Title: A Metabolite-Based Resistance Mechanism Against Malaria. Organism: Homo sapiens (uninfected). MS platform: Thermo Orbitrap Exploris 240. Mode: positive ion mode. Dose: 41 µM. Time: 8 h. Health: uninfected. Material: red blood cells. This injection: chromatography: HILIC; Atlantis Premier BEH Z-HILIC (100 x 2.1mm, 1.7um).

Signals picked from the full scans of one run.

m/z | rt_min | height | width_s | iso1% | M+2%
845.3280 | 16.98 | 1.5e5 | 9 | - | -
837.1621 | 16.98 | 1.1e5 | 8 | - | -
800.1542 | 17.00 | 3.3e5 | 32 | - | -
802.2071 | 17.00 | 2.2e5 | 19 | - | -
886.5252 | 17.00 | 2.1e5 | 19 | - | -
890.1751 | 17.00 | 1.6e5 | 12 | - | -
760.3478 | 17.00 | 1.4e5 | 6 | - | -
845.7170 | 17.00 | 1.3e5 | 11 | - | -
890.2327 | 17.00 | 1.3e5 | 9 | - | -
886.6443 | 17.00 | 1.1e5 | 9 | - | -
721.1914 | 17.01 | 6.1e5 | 12 | - | -
759.2007 | 17.01 | 3.6e5 | 26 | - | -
844.2175 | 17.01 | 3.3e5 | 15 | - | -
799.8916 | 17.01 | 3.1e5 | 9 | - | -
796.6309 | 17.01 | 2.2e5 | 18 | - | -
805.8466 | 17.01 | 2.2e5 | 6 | - | -
892.4097 | 17.01 | 1.7e5 | 6 | - | -
721.5256 | 17.01 | 1.4e5 | 11 | - | -
896.2902 | 17.01 | 1.4e5 | 12 | - | -
88.5504 | 17.01 | 1.3e5 | 8 | - | -
845.9399 | 17.01 | 1.3e5 | 8 | - | -
779.8816 | 17.01 | 1.2e5 | 5 | - | -
754.9488 | 17.01 | 1.1e5 | 6 | - | -
136.0615 | 17.01 | 9.9e4 | 18 | - | -
797.7357 | 17.03 | 2.7e5 | 12 | - | -
759.9977 | 17.03 | 1.4e5 | 8 | - | -
893.4108 | 17.05 | 3.5e5 | 12 | - | -
805.6352 | 17.05 | 2.5e5 | 15 | - | -
800.6818 | 17.05 | 1.5e5 | 9 | - | -
888.5861 | 17.05 | 1.2e5 | 9 | - | -
755.1992 | 17.05 | 1.2e5 | 14 | - | -
843.0539 | 17.06 | 1.9e5 | 7 | - | -
850.5596 | 17.06 | 1.5e5 | 10 | - | -
892.7615 | 17.06 | 1.3e5 | 4 | - | -
793.5240 | 17.06 | 1.1e5 | 12 | - | -
893.8764 | 17.08 | 3.1e5 | 7 | - | -
723.3353 | 17.08 | 2.4e5 | 16 | - | -
796.2104 | 17.09 | 4.3e5 | 6 | - | -
797.8422 | 17.09 | 3.1e5 | 17 | - | -
841.8880 | 17.09 | 2.9e5 | 7 | - | -
779.7909 | 17.09 | 2.9e5 | 22 | - | -
894.2309 | 17.09 | 2.3e5 | 25 | - | -
795.0510 | 17.09 | 1.7e5 | 6 | - | -
848.2732 | 17.09 | 1.3e5 | 9 | - | -
844.9406 | 17.11 | 4.0e5 | 10 | - | -
723.3829 | 17.11 | 3.1e5 | 10 | - | -
891.7052 | 17.11 | 3.0e5 | 22 | - | -
840.1098 | 17.11 | 3.0e5 | 17 | - | -
802.2601 | 17.11 | 2.7e5 | 13 | - | -
757.7512 | 17.11 | 2.3e5 | 12 | 128 | -
886.4083 | 17.11 | 2.2e5 | 27 | - | -
887.5835 | 17.11 | 2.1e5 | 6 | - | -
890.2931 | 17.11 | 1.8e5 | 14 | - | -
721.3347 | 17.12 | 6.8e5 | 6 | - | -
843.5545 | 17.12 | 5.6e5 | 19 | - | -
793.9975 | 17.12 | 4.7e5 | 14 | - | -
844.4951 | 17.12 | 4.2e5 | 22 | - | -
813.1629 | 17.12 | 3.8e5 | 8 | - | -
837.3316 | 17.12 | 3.3e5 | 16 | - | -
796.5790 | 17.12 | 3.0e5 | 15 | - | -
839.4423 | 17.12 | 2.8e5 | 25 | - | -
758.6499 | 17.12 | 2.6e5 | 4 | 80 | -
837.9427 | 17.12 | 2.6e5 | 16 | 106 | -
896.5239 | 17.12 | 2.6e5 | 16 | - | -
794.3140 | 17.12 | 2.3e5 | 13 | 79 | -
846.6065 | 17.12 | 2.3e5 | 20 | - | -
758.0002 | 17.12 | 2.2e5 | 6 | - | -
837.8867 | 17.12 | 2.1e5 | 16 | - | -
802.5236 | 17.12 | 2.1e5 | 10 | - | -
794.4730 | 17.12 | 1.8e5 | 14 | - | -
759.0470 | 17.12 | 1.7e5 | 10 | - | -
838.9975 | 17.14 | 5.5e5 | 16 | - | -
759.3511 | 17.14 | 5.5e5 | 22 | - | -
838.8303 | 17.14 | 5.4e5 | 5 | 63 | -
841.8342 | 17.14 | 5.2e5 | 11 | - | -
889.8804 | 17.14 | 5.0e5 | 19 | - | -
794.8409 | 17.14 | 4.6e5 | 22 | - | -
721.0962 | 17.14 | 4.4e5 | 6 | - | -
799.5782 | 17.14 | 4.2e5 | 6 | - | -
796.0507 | 17.14 | 4.0e5 | 5 | - | -
838.0512 | 17.14 | 3.7e5 | 11 | 63 | -
794.7355 | 17.14 | 3.6e5 | 22 | - | -
799.6327 | 17.14 | 3.6e5 | 23 | 59 | -
797.5799 | 17.14 | 3.4e5 | 16 | - | -
794.9460 | 17.14 | 3.2e5 | 18 | 56 | -
799.6842 | 17.14 | 3.2e5 | 15 | - | -
779.6996 | 17.14 | 3.2e5 | 23 | - | -
794.5780 | 17.14 | 3.1e5 | 8 | - | -
758.3995 | 17.14 | 3.1e5 | 13 | - | -
800.3133 | 17.14 | 3.0e5 | 27 | - | -
802.4711 | 17.14 | 3.0e5 | 8 | - | -
794.1028 | 17.14 | 2.7e5 | 6 | - | -
805.5829 | 17.14 | 2.7e5 | 8 | - | -
839.2221 | 17.14 | 2.4e5 | 24 | 88 | -
756.4000 | 17.14 | 2.4e5 | 28 | - | -
894.2890 | 17.14 | 2.4e5 | 18 | - | -
88.5621 | 17.14 | 2.3e5 | 27 | - | -
793.1035 | 17.14 | 2.2e5 | 14 | - | -
756.6506 | 17.14 | 2.0e5 | 16 | - | -
843.2193 | 17.14 | 1.8e5 | 13 | - | -
755.6976 | 17.14 | 1.7e5 | 11 | - | -
836.3866 | 17.14 | 1.6e5 | 18 | - | -
88.5504 | 17.14 | 1.5e5 | 18 | - | -
199.1801 | 17.14 | 1.3e5 | 22 | - | -
88.5855 | 17.14 | 1.2e5 | 26 | - | -
759.4511 | 17.15 | 7.1e5 | 7 | - | -
891.9974 | 17.15 | 7.0e5 | 6 | - | -
799.2109 | 17.15 | 6.9e5 | 26 | - | -
840.2763 | 17.15 | 5.8e5 | 7 | - | -
757.6015 | 17.15 | 5.0e5 | 22 | - | -
894.0534 | 17.15 | 4.7e5 | 12 | - | -
796.1048 | 17.15 | 4.2e5 | 27 | - | -
842.7765 | 17.15 | 3.9e5 | 17 | - | -
779.6080 | 17.15 | 3.6e5 | 13 | - | -
796.4729 | 17.15 | 3.5e5 | 6 | - | -
800.1022 | 17.15 | 3.3e5 | 20 | - | -
858.3377 | 17.15 | 3.2e5 | 19 | - | -
795.9988 | 17.15 | 2.7e5 | 22 | - | -
887.4076 | 17.15 | 2.7e5 | 23 | - | -
799.9968 | 17.15 | 2.7e5 | 30 | - | -
795.4198 | 17.15 | 2.4e5 | 25 | - | -
893.8188 | 17.15 | 2.3e5 | 23 | - | -
754.8973 | 17.15 | 2.2e5 | 14 | - | -
798.8934 | 17.15 | 2.1e5 | 14 | - | -
845.0515 | 17.15 | 2.0e5 | 17 | - | -
796.6831 | 17.15 | 1.9e5 | 18 | - | -
837.2186 | 17.15 | 1.8e5 | 25 | - | -
714.6416 | 17.15 | 1.7e5 | 14 | - | -
795.4717 | 17.15 | 1.6e5 | 15 | - | -
836.8303 | 17.15 | 1.5e5 | 11 | - | -
803.7334 | 17.15 | 1.3e5 | 11 | - | -
842.4983 | 17.17 | 6.0e5 | 14 | - | -
796.7371 | 17.17 | 5.6e5 | 5 | - | -
844.6629 | 17.17 | 5.4e5 | 16 | 39 | 36
796.3692 | 17.17 | 5.2e5 | 5 | - | -
799.5270 | 17.17 | 4.9e5 | 11 | - | -
843.3865 | 17.17 | 4.9e5 | 6 | - | -
844.5503 | 17.17 | 4.5e5 | 8 | - | -
796.2624 | 17.17 | 4.5e5 | 30 | - | -
891.6459 | 17.17 | 4.1e5 | 7 | - | -
759.6014 | 17.17 | 4.0e5 | 18 | - | -
757.7015 | 17.17 | 3.4e5 | 6 | - | -
756.4997 | 17.17 | 3.4e5 | 6 | - | -
889.5272 | 17.17 | 3.2e5 | 21 | - | -
891.4095 | 17.17 | 3.1e5 | 10 | 76 | -
857.5687 | 17.17 | 3.1e5 | 22 | - | -
857.6690 | 17.17 | 3.0e5 | 23 | - | -
844.7182 | 17.17 | 2.9e5 | 27 | - | -
844.9986 | 17.17 | 2.8e5 | 7 | - | -
892.8793 | 17.17 | 2.7e5 | 14 | - | -
756.3493 | 17.17 | 2.6e5 | 12 | - | -
887.2903 | 17.17 | 2.6e5 | 21 | - | -
885.4642 | 17.17 | 2.2e5 | 6 | - | -
88.5796 | 17.17 | 2.2e5 | 18 | - | -
802.4183 | 17.17 | 1.9e5 | 27 | - | -
93.4636 | 17.17 | 1.9e5 | 27 | - | -
723.4781 | 17.17 | 1.7e5 | 5 | - | -
721.6208 | 17.17 | 1.7e5 | 8 | - | -
795.8922 | 17.17 | 1.6e5 | 10 | - | -
893.5870 | 17.17 | 1.6e5 | 11 | - | -
812.9520 | 17.17 | 1.3e5 | 7 | - | -
847.1065 | 17.17 | 1.2e5 | 9 | - | -
842.5542 | 17.18 | 7.0e5 | 7 | - | -
759.5515 | 17.18 | 5.2e5 | 19 | - | -
798.2626 | 17.18 | 5.1e5 | 5 | - | -
797.6319 | 17.18 | 3.6e5 | 16 | - | -
758.4501 | 17.18 | 3.3e5 | 15 | - | -
844.8291 | 17.18 | 3.2e5 | 17 | - | -
895.3493 | 17.18 | 2.2e5 | 7 | - | -
93.4944 | 17.18 | 2.1e5 | 25 | - | -
891.3525 | 17.18 | 2.0e5 | 6 | - | -
813.3723 | 17.18 | 2.0e5 | 8 | - | -
801.3117 | 17.18 | 2.0e5 | 14 | - | -
88.5562 | 17.18 | 1.8e5 | 27 | - | -
896.4063 | 17.18 | 1.5e5 | 13 | - | -
835.3865 | 17.18 | 1.4e5 | 10 | - | -
840.6100 | 17.20 | 5.1e5 | 19 | 84 | -
721.4302 | 17.20 | 5.0e5 | 11 | - | -
721.3825 | 17.20 | 4.9e5 | 7 | - | -
842.3327 | 17.20 | 4.9e5 | 18 | - | -
721.1437 | 17.20 | 4.7e5 | 16 | 101 | -
796.3156 | 17.20 | 4.7e5 | 20 | - | -
892.9963 | 17.20 | 4.1e5 | 8 | - | -
756.4502 | 17.20 | 2.8e5 | 17 | - | -
839.6102 | 17.20 | 2.8e5 | 30 | 107 | -
892.4692 | 17.20 | 2.5e5 | 12 | - | -
893.7598 | 17.20 | 2.3e5 | 10 | - | -
838.3865 | 17.20 | 2.2e5 | 28 | - | -
721.0486 | 17.20 | 2.1e5 | 10 | - | -
887.1737 | 17.20 | 1.8e5 | 5 | - | -
896.4665 | 17.20 | 1.6e5 | 4 | - | -
841.7783 | 17.21 | 7.1e5 | 20 | - | -
796.1575 | 17.21 | 5.0e5 | 11 | - | -
893.0562 | 17.21 | 4.7e5 | 8 | - | -
893.2342 | 17.21 | 4.5e5 | 13 | - | -
721.2395 | 17.21 | 4.4e5 | 27 | - | -
843.9442 | 17.21 | 4.2e5 | 15 | 102 | -
858.1702 | 17.21 | 3.8e5 | 8 | - | -
797.8949 | 17.21 | 3.6e5 | 16 | - | -
779.4260 | 17.21 | 3.4e5 | 12 | - | -
841.9440 | 17.21 | 3.2e5 | 9 | - | -
887.9387 | 17.21 | 3.1e5 | 19 | - | -
891.5283 | 17.21 | 3.0e5 | 28 | - | -
800.0495 | 17.21 | 2.9e5 | 36 | - | -
888.0560 | 17.21 | 2.9e5 | 23 | - | -
758.0997 | 17.21 | 2.9e5 | 12 | 100 | -
759.7006 | 17.21 | 2.6e5 | 14 | - | -
857.1676 | 17.21 | 2.4e5 | 32 | - | -
802.7340 | 17.21 | 2.1e5 | 9 | - | -
794.2087 | 17.21 | 2.1e5 | 19 | - | -
888.8778 | 17.21 | 2.1e5 | 12 | - | -
688.5011 | 17.21 | 1.9e5 | 11 | - | -
795.7871 | 17.21 | 1.2e5 | 7 | - | -
759.5015 | 17.23 | 5.5e5 | 14 | - | -
839.0533 | 17.23 | 4.2e5 | 16 | - | -
800.2075 | 17.23 | 3.8e5 | 20 | - | -
891.2941 | 17.23 | 3.7e5 | 15 | - | -
794.6821 | 17.23 | 3.5e5 | 13 | - | -
813.2144 | 17.23 | 3.0e5 | 13 | - | -
758.1995 | 17.23 | 2.9e5 | 18 | - | -
805.5292 | 17.23 | 2.9e5 | 22 | - | -
802.3128 | 17.23 | 2.8e5 | 16 | - | -
894.4664 | 17.23 | 2.6e5 | 13 | - | -
838.4990 | 17.23 | 2.5e5 | 11 | - | -
893.6447 | 17.23 | 2.2e5 | 17 | - | -
721.5733 | 17.23 | 1.9e5 | 10 | - | -
795.7372 | 17.23 | 1.8e5 | 7 | - | -
760.0982 | 17.23 | 1.6e5 | 7 | - | -
846.1648 | 17.23 | 1.1e5 | 5 | - | -
151.0961 | 17.23 | 1.1e5 | 26 | - | -
889.9395 | 17.24 | 6.1e5 | 20 | - | -
838.2174 | 17.24 | 4.9e5 | 5 | 154 | -
888.1742 | 17.24 | 4.7e5 | 17 | - | -
889.5863 | 17.24 | 3.6e5 | 20 | - | -
838.2744 | 17.24 | 3.4e5 | 14 | 127 | -
890.0571 | 17.24 | 3.4e5 | 16 | - | -
843.2750 | 17.24 | 3.0e5 | 22 | - | -
892.8190 | 17.24 | 3.0e5 | 6 | - | -
837.0523 | 17.24 | 2.5e5 | 24 | - | -
846.8288 | 17.24 | 2.2e5 | 29 | 91 | -
845.8277 | 17.24 | 2.2e5 | 5 | - | -
794.3669 | 17.24 | 2.0e5 | 7 | - | -
839.3882 | 17.24 | 1.6e5 | 8 | - | -
896.2898 | 17.24 | 1.6e5 | 19 | - | -
888.5843 | 17.24 | 1.6e5 | 5 | - | -
836.4425 | 17.24 | 1.4e5 | 6 | - | -
801.8377 | 17.24 | 1.1e5 | 6 | - | -
840.3878 | 17.26 | 7.0e5 | 23 | - | -
797.5273 | 17.26 | 5.6e5 | 16 | - | -
843.4431 | 17.26 | 5.5e5 | 12 | - | -
759.2504 | 17.26 | 4.9e5 | 12 | - | -
794.6297 | 17.26 | 4.6e5 | 7 | 43 | -
759.6520 | 17.26 | 4.6e5 | 9 | - | -
797.9997 | 17.26 | 4.2e5 | 8 | 78 | -
794.7882 | 17.26 | 3.8e5 | 17 | - | -
889.9982 | 17.26 | 3.6e5 | 23 | - | -
796.4208 | 17.26 | 3.6e5 | 26 | - | -
842.8876 | 17.26 | 3.4e5 | 21 | - | -
797.9469 | 17.26 | 3.4e5 | 19 | 79 | 106
795.4721 | 17.26 | 3.2e5 | 5 | - | -
723.4306 | 17.26 | 3.1e5 | 8 | - | -
858.2263 | 17.26 | 3.1e5 | 26 | - | -
850.2800 | 17.26 | 3.1e5 | 10 | - | -
794.8939 | 17.26 | 3.1e5 | 25 | - | -
840.7208 | 17.26 | 3.0e5 | 15 | - | -
837.1635 | 17.26 | 2.7e5 | 13 | - | -
893.9362 | 17.26 | 2.7e5 | 12 | - | -
886.5268 | 17.26 | 2.6e5 | 13 | - | -
886.4685 | 17.26 | 2.6e5 | 11 | - | -
838.3299 | 17.26 | 2.5e5 | 23 | 135 | -
758.1494 | 17.26 | 2.5e5 | 6 | - | -
887.2323 | 17.26 | 2.4e5 | 20 | - | -
813.3197 | 17.26 | 2.4e5 | 14 | - | -
758.5004 | 17.26 | 2.4e5 | 12 | - | -
850.1688 | 17.26 | 2.2e5 | 21 | - | -
805.4769 | 17.26 | 2.2e5 | 16 | - | -
800.6809 | 17.26 | 2.1e5 | 5 | - | -
756.6002 | 17.26 | 2.0e5 | 14 | - | -
889.0566 | 17.26 | 2.0e5 | 18 | - | -
805.4237 | 17.26 | 1.8e5 | 8 | - | -
845.1080 | 17.26 | 1.8e5 | 6 | - | -
888.4687 | 17.26 | 1.7e5 | 14 | - | -
759.7498 | 17.26 | 1.7e5 | 7 | - | -
845.5513 | 17.26 | 1.7e5 | 9 | - | -
886.6438 | 17.26 | 1.7e5 | 4 | - | -
225.1263 | 17.26 | 1.5e5 | 45 | - | -
93.4574 | 17.26 | 1.3e5 | 27 | - | -
840.4989 | 17.27 | 7.7e5 | 16 | 134 | -
890.4110 | 17.27 | 7.4e5 | 27 | - | -
842.1662 | 17.27 | 6.8e5 | 6 | - | -
799.3160 | 17.27 | 6.6e5 | 18 | - | -
843.8890 | 17.27 | 4.7e5 | 24 | 63 | -
843.3308 | 17.27 | 4.3e5 | 7 | - | -
779.5175 | 17.27 | 3.8e5 | 11 | - | -
857.4680 | 17.27 | 3.6e5 | 28 | - | -
794.0506 | 17.27 | 3.2e5 | 16 | - | -
798.6844 | 17.27 | 2.9e5 | 14 | - | -
800.2604 | 17.27 | 2.9e5 | 19 | - | -
893.9947 | 17.27 | 2.8e5 | 7 | - | -
839.1650 | 17.27 | 2.7e5 | 17 | 146 | -
844.7733 | 17.27 | 2.7e5 | 30 | - | -
839.6654 | 17.27 | 2.7e5 | 10 | - | -
841.9985 | 17.27 | 2.5e5 | 23 | - | -
840.7770 | 17.27 | 2.3e5 | 17 | - | -
723.2399 | 17.27 | 2.3e5 | 16 | - | -
800.5239 | 17.27 | 2.2e5 | 20 | - | -
88.5679 | 17.27 | 2.1e5 | 28 | - | -
88.5738 | 17.27 | 2.0e5 | 27 | - | -
795.5782 | 17.27 | 2.0e5 | 26 | - | -
840.0548 | 17.27 | 1.9e5 | 14 | - | -
805.7915 | 17.27 | 1.9e5 | 28 | - | -
896.5834 | 17.27 | 1.8e5 | 13 | - | -
793.8401 | 17.27 | 1.7e5 | 8 | - | -
896.9361 | 17.27 | 1.6e5 | 10 | - | -
772.5040 | 17.27 | 1.5e5 | 7 | - | -
98.9679 | 17.27 | 1.2e5 | 17 | - | -
799.1578 | 17.29 | 6.4e5 | 13 | - | -
721.1919 | 17.29 | 5.5e5 | 11 | - | -
798.3159 | 17.29 | 5.5e5 | 6 | - | -
844.6068 | 17.29 | 5.5e5 | 5 | - | -
838.8874 | 17.29 | 4.7e5 | 20 | - | -
891.8806 | 17.29 | 4.4e5 | 17 | - | -
857.2670 | 17.29 | 3.6e5 | 15 | - | -
858.2817 | 17.29 | 3.4e5 | 15 | - | -
756.5495 | 17.29 | 3.2e5 | 24 | - | -
838.6093 | 17.29 | 2.4e5 | 30 | 146 | -
887.5856 | 17.29 | 2.2e5 | 5 | - | -
837.1084 | 17.29 | 2.2e5 | 27 | - | -
754.3480 | 17.29 | 2.0e5 | 5 | - | -
837.3853 | 17.29 | 1.8e5 | 13 | - | -
858.1150 | 17.29 | 1.6e5 | 14 | 151 | -
779.8818 | 17.29 | 1.5e5 | 22 | - | -
93.5006 | 17.29 | 1.4e5 | 28 | - | -
889.7626 | 17.30 | 5.0e5 | 27 | - | -
889.6454 | 17.30 | 4.8e5 | 22 | - | -
893.1749 | 17.30 | 4.7e5 | 16 | - | -
890.3520 | 17.30 | 4.2e5 | 18 | - | -
857.3675 | 17.30 | 3.4e5 | 25 | - | -
798.7356 | 17.30 | 3.3e5 | 11 | - | -
850.4472 | 17.30 | 3.2e5 | 17 | - | -
887.9965 | 17.30 | 3.1e5 | 19 | - | -
858.3929 | 17.30 | 3.0e5 | 16 | - | -
888.4091 | 17.30 | 2.8e5 | 20 | - | -
843.0540 | 17.30 | 2.8e5 | 15 | - | -
757.7016 | 17.30 | 2.3e5 | 11 | - | -
843.2204 | 17.30 | 2.3e5 | 16 | - | -
837.2764 | 17.30 | 2.2e5 | 11 | - | -
754.4478 | 17.30 | 2.1e5 | 7 | - | -
888.7615 | 17.30 | 1.8e5 | 12 | - | -
893.7598 | 17.30 | 1.5e5 | 13 | - | -
887.1144 | 17.30 | 1.5e5 | 16 | - | -
758.8496 | 17.30 | 1.3e5 | 5 | - | -
98.9744 | 17.30 | 1.2e5 | 13 | - | -
192.9760 | 17.30 | 1.0e5 | 20 | - | -
895.4081 | 17.30 | 9.6e4 | 10 | - | -
893.1166 | 17.32 | 5.2e5 | 9 | - | -
757.0010 | 17.32 | 4.9e5 | 8 | - | -
894.2298 | 17.32 | 3.9e5 | 9 | - | -
888.1153 | 17.32 | 3.6e5 | 20 | - | -
798.5780 | 17.32 | 2.9e5 | 8 | - | -
839.2190 | 17.32 | 2.9e5 | 7 | - | -
839.7755 | 17.32 | 2.8e5 | 10 | - | -
892.9378 | 17.32 | 2.7e5 | 14 | - | -
64.0156 | 17.32 | 2.6e5 | 214 | - | -
805.6875 | 17.32 | 2.2e5 | 11 | - | -
885.4077 | 17.32 | 2.1e5 | 6 | - | -
794.1037 | 17.32 | 1.9e5 | 13 | - | -
812.9512 | 17.32 | 1.8e5 | 6 | - | -
795.3666 | 17.32 | 1.7e5 | 12 | - | -
896.6428 | 17.32 | 1.7e5 | 40 | - | -
846.5485 | 17.32 | 1.6e5 | 8 | 154 | -
896.9944 | 17.32 | 1.5e5 | 6 | - | -
840.4436 | 17.34 | 6.1e5 | 23 | - | -
838.9425 | 17.34 | 5.8e5 | 18 | - | -
843.4986 | 17.34 | 5.4e5 | 9 | 59 | -
799.1054 | 17.34 | 5.0e5 | 5 | - | -
891.2349 | 17.34 | 4.9e5 | 18 | - | -
842.1114 | 17.34 | 3.8e5 | 11 | - | -
888.2912 | 17.34 | 3.4e5 | 19 | - | -
894.3481 | 17.34 | 3.3e5 | 5 | - | -
794.5236 | 17.34 | 2.7e5 | 9 | - | -
890.1161 | 17.34 | 2.7e5 | 18 | - | -
885.5227 | 17.34 | 2.5e5 | 28 | - | -
723.1444 | 17.34 | 2.3e5 | 6 | - | -
837.8279 | 17.34 | 2.0e5 | 6 | 195 | -
839.8318 | 17.34 | 1.7e5 | 14 | - | -
887.7626 | 17.34 | 1.6e5 | 15 | - | -
795.7357 | 17.34 | 1.5e5 | 7 | - | -
799.0528 | 17.35 | 3.8e5 | 4 | - | -
894.1722 | 17.35 | 2.9e5 | 21 | - | -
805.7410 | 17.35 | 2.4e5 | 8 | - | -
723.2878 | 17.35 | 2.2e5 | 20 | - | -
723.1922 | 17.35 | 2.2e5 | 20 | - | -
896.4654 | 17.35 | 2.0e5 | 13 | - | -
779.3352 | 17.35 | 2.0e5 | 24 | - | -
887.8783 | 17.35 | 1.9e5 | 10 | - | -
850.5584 | 17.35 | 1.9e5 | 10 | - | -
886.2899 | 17.35 | 1.8e5 | 13 | - | -
888.6469 | 17.35 | 1.7e5 | 7 | - | -
798.7901 | 17.35 | 1.3e5 | 8 | - | -
